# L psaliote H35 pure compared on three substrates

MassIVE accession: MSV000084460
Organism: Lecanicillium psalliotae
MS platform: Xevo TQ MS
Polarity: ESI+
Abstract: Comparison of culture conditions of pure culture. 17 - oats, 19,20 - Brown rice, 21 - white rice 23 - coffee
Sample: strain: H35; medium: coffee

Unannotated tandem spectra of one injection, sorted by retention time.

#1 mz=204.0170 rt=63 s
    188.074=100
    178.089=65
    160.080=55
    163.101=52
    108.046=51
    166.991=45
    163.038=43
    119.014=35
    175.076=32
    134.081=31
    159.047=30
    117.932=30
    186.056=29
    109.079=29
    187.085=26
    108.058=24
    97.968=24
    164.003=24
    184.066=22
    176.066=21
    154.970=21
    137.965=20

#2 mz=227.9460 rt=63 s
    144.010=100
    201.046=31
    166.040=27
    141.994=26
    113.940=26
    144.965=25
    144.991=24
    208.972=22
    185.962=21
    185.057=21
    158.028=20
    116.000=19
    157.996=18
    188.025=17
    159.999=17
    200.096=17
    189.965=17
    211.080=16
    127.966=16
    189.929=15
    209.041=15
    186.947=15

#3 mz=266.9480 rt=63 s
    136.062=100
    227.036=28
    226.878=25
    185.004=24
    228.981=24
    229.983=21
    111.941=21
    225.993=20
    225.003=19
    199.881=19
    250.105=17
    184.990=17
    182.969=17
    183.977=16
    228.044=16
    228.063=15
    247.036=15
    96.943=14
    209.020=14
    248.096=14
    182.985=14
    207.997=13

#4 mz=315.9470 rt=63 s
    275.995=100
    230.992=44
    298.983=38
    275.068=37
    279.017=36
    301.078=36
    253.103=35
    227.992=35
    204.978=30
    274.983=29
    162.055=29
    210.961=28
    274.017=26
    250.992=25
    274.057=25
    234.958=24
    206.999=23
    183.027=23
    189.964=22
    246.071=22
    161.020=21
    182.971=21

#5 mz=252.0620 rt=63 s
    211.083=100
    168.991=74
    164.984=61
    138.969=58
    211.982=51
    210.986=51
    212.000=51
    234.116=49
    218.083=49
    168.025=48
    167.007=47
    207.082=42
    212.972=42
    136.969=42
    212.992=41
    213.025=40
    159.117=39
    165.073=38
    161.087=37
    222.082=36
    151.043=35
    211.971=34

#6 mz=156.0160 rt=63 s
    113.964=100
    72.938=53
    109.053=37
    138.016=21
    139.002=16
    141.039=10
    101.061=8
    141.050=7
    142.064=7
    114.970=7
    112.039=6
    141.999=5
    83.067=5
    95.058=5
    105.069=4
    115.971=4
    100.098=4
    115.055=4
    137.075=3
    132.040=3
    120.016=3
    128.062=3

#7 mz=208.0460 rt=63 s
    126.947=100
    190.086=53
    167.976=30
    150.057=27
    192.098=19
    162.093=17
    164.071=17
    175.085=16
    150.049=16
    192.057=15
    155.109=15
    179.074=14
    144.956=14
    110.065=14
    191.030=13
    168.998=13
    138.087=12
    166.960=12
    163.046=12
    168.015=12
    96.960=11
    166.081=11

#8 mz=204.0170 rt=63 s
    188.070=100
    186.063=62
    165.980=44
    164.082=41
    178.088=34
    136.082=29
    131.053=29
    188.091=28
    120.976=27
    160.989=27
    163.036=26
    164.065=26
    187.109=25
    187.043=25
    95.051=25
    148.039=24
    138.974=22
    161.032=21
    158.051=20
    135.012=20
    179.099=20
    163.993=19

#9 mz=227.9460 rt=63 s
    144.014=100
    141.995=50
    144.004=42
    186.999=33
    188.002=32
    185.982=28
    117.999=23
    145.011=23
    185.087=22
    150.011=22
    82.947=21
    142.982=21
    185.967=20
    211.078=20
    167.005=19
    145.048=18
    187.023=17
    142.027=17
    171.021=17
    186.033=17
    106.961=15
    142.943=15

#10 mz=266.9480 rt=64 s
    185.004=100
    180.980=51
    202.033=47
    228.981=41
    182.976=40
    194.988=39
    228.010=34
    211.110=34
    136.067=33
    181.993=31
    137.970=26
    226.995=25
    228.998=25
    227.035=25
    180.998=24
    225.060=24
    208.094=23
    181.031=22
    190.077=21
    134.096=20
    200.868=19
    141.989=19

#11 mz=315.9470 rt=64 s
    275.992=100
    230.999=96
    227.987=79
    145.014=72
    273.992=70
    258.861=70
    298.009=62
    276.085=55
    214.000=50
    257.863=50
    301.075=47
    277.020=47
    150.979=46
    279.016=43
    259.873=43
    215.877=43
    276.985=43
    181.987=42
    165.988=42
    224.983=40
    229.006=40
    275.027=39

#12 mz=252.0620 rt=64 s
    211.081=100
    210.982=92
    166.974=79
    165.070=73
    213.959=70
    236.083=67
    159.065=45
    207.076=43
    234.003=42
    168.993=42
    235.082=41
    213.030=40
    164.071=40
    165.917=38
    164.902=36
    206.170=35
    192.977=35
    210.931=32
    235.021=32
    185.033=31
    198.133=31
    167.974=31

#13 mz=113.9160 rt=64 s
    58.071=100

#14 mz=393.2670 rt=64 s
    311.167=100
    377.326=17
    268.178=15
    267.177=14
    310.157=12
    312.168=11
    309.136=11
    295.804=10
    196.018=9
    244.033=9
    353.178=8
    281.005=8
    220.066=8
    211.974=8
    355.304=8
    121.020=8
    309.160=7
    355.072=7
    379.031=7
    213.132=7
    156.990=7
    310.039=7

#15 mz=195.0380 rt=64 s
    138.066=100
    113.963=47
    179.078=35
    155.974=31
    164.071=21
    178.088=20
    153.064=19
    96.962=19
    176.071=17
    150.093=16
    156.979=16
    72.937=15
    154.035=15
    152.072=15
    148.077=13
    114.955=13
    181.091=13
    112.951=12
    177.063=12
    108.046=10
    181.024=10
    150.073=10

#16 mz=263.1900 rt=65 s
    222.018=100
    222.996=67
    223.906=61
    245.088=52
    179.913=52
    248.088=51
    224.001=49
    245.219=48
    223.988=45
    223.967=44
    181.962=43
    177.986=43
    220.978=42
    180.009=37
    151.924=36
    224.999=36
    152.917=32
    202.075=32
    246.113=32
    135.957=30
    243.873=30
    152.000=29

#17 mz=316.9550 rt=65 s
    183.990=100
    274.981=83
    275.998=83
    277.084=81
    278.070=72
    258.858=71
    164.041=56
    214.105=54
    275.078=53
    236.952=53
    230.997=52
    276.959=52
    234.966=51
    232.005=50
    192.851=48
    93.973=45
    277.995=44
    171.010=41
    188.150=41
    301.077=41
    238.055=41
    261.017=41

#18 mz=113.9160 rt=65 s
    64.052=100

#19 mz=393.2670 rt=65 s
    311.163=100
    377.320=25
    268.179=24
    310.129=18
    312.180=17
    346.051=12
    280.044=11
    269.188=10
    309.156=10
    310.183=10
    303.009=9
    312.168=9
    163.047=9
    352.003=8
    294.953=8
    374.275=7
    313.164=7
    307.122=6
    308.019=6
    267.038=6
    352.903=6
    260.031=6

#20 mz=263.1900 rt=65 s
    180.993=100
    165.914=94
    141.968=74
    152.922=72
    186.970=71
    182.969=69
    151.924=68
    138.984=63
    224.000=59
    158.970=57
    221.986=53
    178.001=46
    168.077=45
    204.077=42
    244.096=42
    211.988=41
    224.092=40
    175.964=37
    224.902=37
    81.070=37
    224.985=37
    225.026=37

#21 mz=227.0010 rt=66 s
    144.011=100
    211.076=47
    188.001=30
    186.968=26
    126.951=18
    142.981=17
    185.000=17
    141.992=17
    145.938=14
    189.002=14
    145.008=13
    210.074=13
    188.025=12
    201.044=11
    145.927=11
    177.976=11
    208.034=11
    202.079=10
    183.115=10
    121.072=10
    207.999=10
    123.049=9

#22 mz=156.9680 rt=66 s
    109.053=100
    138.019=26
    142.070=21
    114.965=19
    97.969=12
    132.082=11
    118.088=9
    141.048=8
    130.067=7
    110.056=7
    131.041=7
    112.075=7
    143.068=7
    120.040=6
    117.058=5
    142.911=5
    130.044=5
    141.075=4
    119.061=4
    115.011=4
    141.967=3
    105.030=3

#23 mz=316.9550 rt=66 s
    301.078=100
    275.032=82
    277.089=73
    233.019=57
    230.993=55
    302.079=54
    209.954=50
    65.042=47
    275.995=44
    275.075=43
    303.026=42
    234.969=42
    268.054=40
    214.997=38
    277.233=35
    190.998=35
    238.940=34
    189.032=34
    192.962=32
    155.988=32
    230.000=32
    276.049=31

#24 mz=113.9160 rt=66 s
    89.034=100
    97.959=78
    65.037=65
    90.045=24

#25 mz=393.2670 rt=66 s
    311.162=100
    268.185=31
    312.175=26
    353.182=23
    355.052=16
    313.171=15
    352.037=14
    283.907=14
    328.932=13
    309.157=13
    225.157=12
    310.001=12
    174.965=11
    115.032=11
    337.285=11
    237.919=11
    268.167=11
    210.997=11
    264.186=10
    309.142=10
    261.888=10
    200.985=9

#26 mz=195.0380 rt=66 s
    138.068=100
    113.964=91
    155.973=58
    72.937=55
    176.041=46
    150.093=34
    125.072=32
    137.073=21
    114.947=20
    105.071=19
    169.059=18
    134.060=18
    113.938=17
    96.963=17
    178.052=17
    148.076=17
    152.077=17
    154.015=17
    176.070=16
    148.037=16
    176.085=16
    180.066=16

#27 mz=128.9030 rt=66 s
    111.992=100
    112.037=99
    113.964=60
    104.053=49
    77.036=25
    118.053=19
    115.058=17
    111.984=14

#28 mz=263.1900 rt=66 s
    244.065=100
    180.965=63
    186.972=59
    151.925=59
    156.958=57
    183.968=53
    217.934=50
    182.980=49
    180.985=48
    223.905=46
    180.999=44
    179.956=43
    245.228=43
    248.093=43
    161.989=41
    222.058=39
    175.063=38
    105.076=36
    246.065=36
    225.045=36
    224.005=35
    138.974=35

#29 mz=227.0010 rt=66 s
    144.011=100
    141.994=45
    188.003=19
    188.973=16
    210.124=16
    142.979=15
    97.978=15
    151.006=13
    136.079=13
    201.041=12
    209.047=11
    184.112=11
    196.012=11
    120.080=11
    95.973=11
    161.979=11
    201.083=10
    138.095=10
    184.992=10
    126.945=9
    145.938=9
    210.989=9

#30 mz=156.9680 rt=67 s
    109.053=100
    115.053=19
    110.059=18
    97.970=12
    98.095=11
    117.070=7
    133.052=7
    132.086=7
    132.046=6
    117.062=6
    145.097=6
    78.964=6
    130.090=6
    133.068=5
    130.065=5
    113.968=5
    114.960=5
    98.064=5
    139.024=4
    72.937=4
    141.039=4
    103.039=4

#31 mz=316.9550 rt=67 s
    275.972=100
    276.002=78
    213.864=67
    301.080=64
    240.076=55
    173.962=52
    277.024=51
    144.980=46
    216.959=44
    234.967=43
    257.993=41
    230.879=40
    234.049=40
    275.069=38
    278.095=38
    203.125=37
    232.998=37
    276.090=36
    188.985=36
    211.067=36
    247.997=34
    238.017=33

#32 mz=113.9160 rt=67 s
    71.074=100
    70.955=33
    90.050=29

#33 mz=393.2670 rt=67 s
    311.167=100
    268.182=32
    309.163=27
    377.327=22
    267.868=18
    352.027=16
    309.143=15
    312.164=15
    310.153=15
    269.186=14
    307.134=14
    353.180=14
    355.028=13
    313.253=12
    282.210=12
    355.041=12
    184.036=12
    205.018=11
    347.004=10
    171.067=10
    168.947=10
    227.953=10

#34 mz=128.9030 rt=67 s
    111.979=100
    96.963=98
    105.057=73
    112.039=64
    103.050=64
    89.036=62
    86.032=58
    113.985=38
    117.055=38
    112.984=33

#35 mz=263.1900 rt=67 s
    158.975=100
    218.089=92
    194.997=81
    225.016=80
    155.029=75
    203.085=74
    221.112=69
    171.027=66
    237.130=65
    221.008=60
    182.001=57
    190.056=57
    182.980=55
    231.997=54
    143.087=50
    205.067=46
    95.085=46
    224.976=45
    196.990=45
    224.993=44
    227.066=44
    103.983=43

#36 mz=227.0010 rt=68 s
    144.009=100
    211.072=60
    148.910=32
    141.998=31
    158.972=26
    188.001=25
    170.018=21
    167.021=19
    168.956=16
    72.934=16
    97.971=16
    127.037=15
    182.075=15
    169.017=15
    188.987=15
    181.129=15
    184.088=15
    211.105=15
    183.979=14
    182.087=14
    169.067=13
    209.080=13

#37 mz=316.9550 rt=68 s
    276.001=100
    234.969=77
    172.859=49
    277.990=46
    208.973=44
    274.993=44
    273.037=43
    275.953=42
    207.047=41
    213.864=41
    276.993=40
    275.077=39
    217.869=37
    275.987=34
    278.028=33
    265.016=32
    277.082=30
    236.968=30
    143.985=30
    209.994=30
    145.866=29
    200.993=28

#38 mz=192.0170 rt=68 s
    138.064=100
    176.071=54
    113.964=46
    174.053=34
    109.945=33
    146.055=28
    108.046=26
    133.053=24
    181.023=21
    106.866=20
    72.939=20
    153.065=19
    134.060=16
    175.077=16
    55.043=16
    61.950=15
    176.049=15
    177.058=15
    139.072=14
    121.972=14
    115.847=13
    155.830=13

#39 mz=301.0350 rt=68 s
    285.100=100
    172.861=63
    218.869=63
    284.095=40
    185.970=29
    173.871=28
    260.010=26
    259.089=25
    220.947=25
    222.966=24
    263.024=24
    190.867=23
    166.981=23
    253.986=22
    282.048=20
    261.974=20
    143.857=19
    144.932=19
    206.024=19
    212.049=18
    207.043=18
    262.855=18

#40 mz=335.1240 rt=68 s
    205.987=100
    253.000=51
    254.020=47
    209.958=46
    249.035=46
    210.970=40
    227.023=39
    294.979=39
    253.951=36
    256.963=35
    252.003=35
    333.142=35
    234.981=35
    164.963=34
    207.942=33
    253.084=32
    295.132=32
    233.963=30
    251.030=30
    297.112=29
    235.950=29
    192.958=28

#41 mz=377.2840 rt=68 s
    335.169=100
    251.177=25
    336.173=24
    337.185=24
    337.168=22
    297.146=15
    333.151=12
    293.226=11
    252.186=10
    266.990=9
    334.155=9
    308.926=8
    295.235=8
    307.246=7
    153.076=7
    238.063=7
    197.134=7
    338.035=7
    183.114=7
    237.052=7
    335.991=6
    206.977=6

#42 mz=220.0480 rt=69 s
    97.968=100
    201.044=78
    141.958=49
    141.008=40
    165.054=30
    146.059=30
    206.081=27
    113.964=26
    179.091=23
    180.971=23
    207.036=21
    140.962=19
    77.039=19
    178.976=19
    204.063=19
    159.024=17
    181.017=17
    162.053=17
    164.072=17
    148.079=16
    178.083=16
    158.016=15

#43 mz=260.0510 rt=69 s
    173.964=100
    217.949=89
    201.081=68
    158.976=60
    116.966=57
    178.946=56
    137.961=50
    245.232=49
    174.014=49
    218.948=46
    177.958=46
    244.195=43
    221.988=42
    113.028=41
    217.056=40
    127.952=39
    200.117=38
    219.081=38
    128.986=36
    131.059=36
    187.965=35
    218.198=35

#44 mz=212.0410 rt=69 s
    170.021=100
    96.959=91
    194.041=82
    152.073=66
    166.080=64
    131.925=59
    154.048=53
    153.003=52
    194.083=52
    193.066=51
    171.020=50
    125.062=47
    174.079=46
    133.923=42
    81.066=42
    174.067=41
    113.024=37
    125.072=37
    174.146=37
    129.996=37
    131.971=35
    108.962=35

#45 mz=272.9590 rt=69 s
    258.073=100
    231.007=65
    165.055=45
    232.011=38
    181.041=32
    190.971=32
    202.961=31
    188.904=30
    156.959=28
    201.048=26
    235.996=25
    231.090=24
    189.972=24
    211.981=21
    156.949=21
    233.935=21
    95.049=21
    192.962=21
    232.971=21
    172.866=21
    131.951=20
    209.990=20

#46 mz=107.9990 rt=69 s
    81.059=100

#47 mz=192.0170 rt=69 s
    138.065=100
    150.074=59
    146.055=52
    166.048=40
    148.075=36
    120.048=35
    55.936=33
    177.079=26
    134.058=26
    109.947=22
    150.053=22
    149.085=21
    153.000=20
    176.066=20
    149.969=20
    68.943=19
    84.946=19
    109.955=19
    113.942=18
    108.039=17
    133.051=17
    177.058=17

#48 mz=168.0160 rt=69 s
    96.961=100
    128.950=68
    150.057=35
    122.059=17
    152.034=15
    108.046=12
    126.052=9
    149.024=9
    112.955=7
    109.039=6
    133.008=6
    113.961=6
    129.956=5
    140.073=5
    124.037=5
    152.095=5
    89.940=5
    121.044=5
    160.023=5
    153.003=5
    126.953=4
    149.963=4

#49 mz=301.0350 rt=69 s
    172.862=100
    285.098=56
    217.853=40
    147.117=29
    262.974=29
    284.098=27
    268.981=26
    194.973=23
    263.997=23
    286.109=22
    212.982=20
    267.996=19
    192.993=19
    173.869=19
    168.927=19
    260.008=17
    195.987=17
    249.012=17
    218.856=17
    128.872=16
    144.867=16
    146.984=16

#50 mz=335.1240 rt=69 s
    294.974=100
    233.989=46
    251.956=36
    297.991=35
    205.990=33
    276.965=32
    256.857=28
    297.118=28
    207.978=27
    255.063=26
    194.037=24
    294.949=21
    143.088=21
    164.985=20
    265.996=20
    121.107=20
    210.879=20
    294.998=19
    255.001=19
    253.849=18
    215.866=18
    252.035=18

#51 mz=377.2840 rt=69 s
    335.165=100
    336.168=23
    333.157=21
    251.176=19
    297.149=15
    338.183=12
    334.146=12
    337.178=11
    265.195=10
    292.106=8
    331.132=8
    213.165=8
    278.909=8
    183.122=8
    318.950=7
    131.087=7
    293.009=6
    296.007=6
    293.220=6
    303.010=6
    286.901=6
    233.022=6

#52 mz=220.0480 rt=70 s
    97.969=100
    141.960=44
    204.067=30
    201.044=29
    148.073=25
    206.077=20
    140.963=19
    192.098=18
    174.090=18
    207.035=18
    179.093=17
    141.009=16
    181.993=16
    113.968=15
    202.051=13
    77.045=12
    202.085=12
    202.072=11
    95.975=11
    165.051=11
    141.933=11
    176.108=11

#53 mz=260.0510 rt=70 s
    217.953=100
    225.075=80
    127.961=68
    179.948=68
    201.077=66
    219.986=66
    178.907=59
    221.035=59
    205.119=57
    96.938=56
    178.930=52
    213.962=51
    156.010=50
    195.977=48
    178.982=47
    185.961=45
    139.960=45
    173.963=39
    226.061=38
    175.090=38
    152.122=37
    176.988=37

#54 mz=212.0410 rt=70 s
    131.937=100
    155.161=34
    195.077=27
    171.022=27
    166.076=26
    152.070=25
    159.045=25
    153.042=22
    98.058=22
    194.078=22
    201.040=22
    96.959=21
    128.969=21
    125.996=20
    168.139=20
    170.992=19
    193.071=17
    152.054=16
    182.979=16
    90.899=16
    129.991=16
    123.069=15

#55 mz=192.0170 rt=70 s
    138.065=100
    176.073=61
    125.074=42
    109.947=33
    177.063=29
    113.962=29
    109.955=27
    154.967=25
    152.068=23
    148.080=23
    175.048=22
    113.942=22
    148.068=22
    146.084=21
    146.972=21
    177.085=21
    124.971=20
    155.030=19
    150.070=18
    175.075=17
    150.095=15
    165.979=14

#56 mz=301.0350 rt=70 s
    172.860=100
    285.101=95
    173.868=64
    216.983=58
    190.870=49
    261.023=40
    235.874=39
    218.865=37
    217.858=36
    222.921=34
    267.000=32
    241.991=31
    284.096=30
    150.987=29
    218.932=29
    158.962=28
    262.873=26
    236.977=26
    286.100=26
    171.047=26
    178.983=25
    214.993=24

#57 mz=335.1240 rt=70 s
    276.968=100
    253.854=84
    294.976=78
    113.058=73
    295.129=72
    297.993=67
    163.042=66
    297.109=66
    296.005=63
    244.131=58
    247.040=58
    255.097=56
    233.983=56
    297.078=55
    226.872=53
    276.020=53
    184.989=52
    153.967=50
    240.983=49
    254.862=48
    294.114=48
    234.005=47

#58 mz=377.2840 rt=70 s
    335.167=100
    337.176=32
    336.171=31
    251.179=19
    333.151=16
    334.153=13
    269.223=10
    250.178=9
    247.005=9
    362.308=8
    253.191=8
    294.234=8
    255.041=8
    326.136=8
    338.186=7
    192.018=7
    183.010=7
    265.197=7
    241.193=7
    186.135=7
    273.008=7
    297.144=7

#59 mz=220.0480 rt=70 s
    97.968=100
    201.045=32
    204.066=28
    141.011=27
    141.960=26
    207.028=24
    162.058=21
    96.972=19
    113.963=18
    140.963=18
    206.079=17
    165.056=15
    205.091=13
    108.046=12
    167.094=12
    181.984=12
    175.080=11
    65.040=11
    202.047=10
    138.943=9
    178.059=9
    202.090=9

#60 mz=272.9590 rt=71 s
    172.866=100
    211.004=87
    230.984=74
    189.986=70
    230.082=69
    233.980=68
    187.005=66
    234.866=65
    217.863=54
    200.972=54
    138.986=52
    186.970=51
    256.055=50
    231.026=50
    231.004=50
    173.879=50
    216.070=49
    234.970=48
    192.982=46
    232.977=41
    258.093=40
    234.949=40

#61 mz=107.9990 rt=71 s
    81.056=100
    91.574=43

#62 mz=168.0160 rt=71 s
    96.961=100
    128.951=79
    150.054=78
    122.059=25
    140.068=23
    126.055=21
    153.049=15
    130.970=11
    97.957=10
    88.973=9
    151.055=8
    132.079=8
    80.055=8
    108.041=7
    99.068=7
    123.061=7
    114.970=7
    152.030=6
    112.953=6
    119.025=5
    89.938=5
    129.015=5

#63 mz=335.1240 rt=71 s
    294.978=100
    250.987=81
    165.026=47
    292.980=45
    109.098=43
    145.022=38
    253.030=38
    255.837=38
    254.865=37
    250.008=36
    251.008=35
    170.990=35
    276.964=34
    213.031=34
    294.050=34
    268.030=32
    236.949=32
    154.985=31
    174.998=31
    163.040=31
    240.925=30
    222.992=30
